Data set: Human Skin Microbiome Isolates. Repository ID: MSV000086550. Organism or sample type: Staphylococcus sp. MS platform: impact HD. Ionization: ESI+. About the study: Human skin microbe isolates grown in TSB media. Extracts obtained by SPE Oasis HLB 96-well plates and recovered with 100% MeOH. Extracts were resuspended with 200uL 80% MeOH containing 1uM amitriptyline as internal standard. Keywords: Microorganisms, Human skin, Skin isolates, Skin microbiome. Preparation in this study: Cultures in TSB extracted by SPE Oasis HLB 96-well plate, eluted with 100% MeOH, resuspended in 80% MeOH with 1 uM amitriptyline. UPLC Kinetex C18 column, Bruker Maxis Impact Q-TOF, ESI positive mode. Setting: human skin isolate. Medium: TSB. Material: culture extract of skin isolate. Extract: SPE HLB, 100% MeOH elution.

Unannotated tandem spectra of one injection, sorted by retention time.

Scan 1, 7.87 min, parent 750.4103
strong (>30%): 709.383 710.387 711.382
medium (5-30%): 712.386
weak (<5%): 693.354 713.390

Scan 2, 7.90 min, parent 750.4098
strong (>30%): 709.383 710.386 711.382
medium (5-30%): 712.386
weak (<5%): 693.350 713.390

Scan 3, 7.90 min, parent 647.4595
strong (>30%): 647.458
medium (5-30%): 147.090 291.104 347.166 348.169 441.285 442.288
weak (<5%): 80.911 189.141 190.142 235.032 244.113 292.107 385.220 386.225 403.238 404.233 479.258 591.397 592.402 608.419 645.559

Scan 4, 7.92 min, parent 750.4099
strong (>30%): 709.383 710.387 711.383
medium (5-30%): 712.384
weak (<5%): 693.351 713.391

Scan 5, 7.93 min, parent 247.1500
strong (>30%): 124.057
medium (5-30%): 107.029 125.061 148.060 165.088
weak (<5%): 83.025 120.049 149.062 154.049 189.091

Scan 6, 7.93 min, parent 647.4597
strong (>30%): 647.459
medium (5-30%): 147.091 291.101 347.167 441.288 442.290
weak (<5%): 161.105 189.142 235.036 244.112 292.106 329.154 348.170 385.219 403.237 404.232 479.266 585.531 591.394 592.392 608.428 645.364

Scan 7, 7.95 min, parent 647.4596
strong (>30%): 647.459
medium (5-30%): 147.090 291.102 347.168 441.287 442.290
weak (<5%): 148.094 189.143 235.033 244.115 292.110 348.171 385.223 403.233 404.232 423.200 591.395 592.402 608.419 609.431 645.405 645.570

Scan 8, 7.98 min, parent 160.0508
strong (>30%): 130.036
medium (5-30%): 115.025 117.026 118.040 120.024 129.030 132.052 143.046 158.034 160.051

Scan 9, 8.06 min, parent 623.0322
strong (>30%): 477.984 540.004 558.013 623.032
medium (5-30%): 269.921 289.929 329.948 331.942 333.938 351.952 353.944 373.957 393.963 395.959 413.970 415.965 455.982 457.978 475.991 478.984 541.005
weak (<5%): 352.935

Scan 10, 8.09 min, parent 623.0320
strong (>30%): 477.984 540.004 558.013 623.031
medium (5-30%): 269.924 287.933 289.931 290.918 311.934 329.944 331.943 333.940 351.950 353.944 393.962 413.969 415.966 455.983 457.981 475.990 541.007
weak (<5%): 349.953

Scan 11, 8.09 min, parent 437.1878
strong (>30%): 437.190
medium (5-30%): 123.010 184.868 267.104 435.215
weak (<5%): 90.942

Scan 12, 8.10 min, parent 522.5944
strong (>30%): 522.595
weak (<5%): 90.941 284.798 298.333 307.179 337.148 519.264 520.578
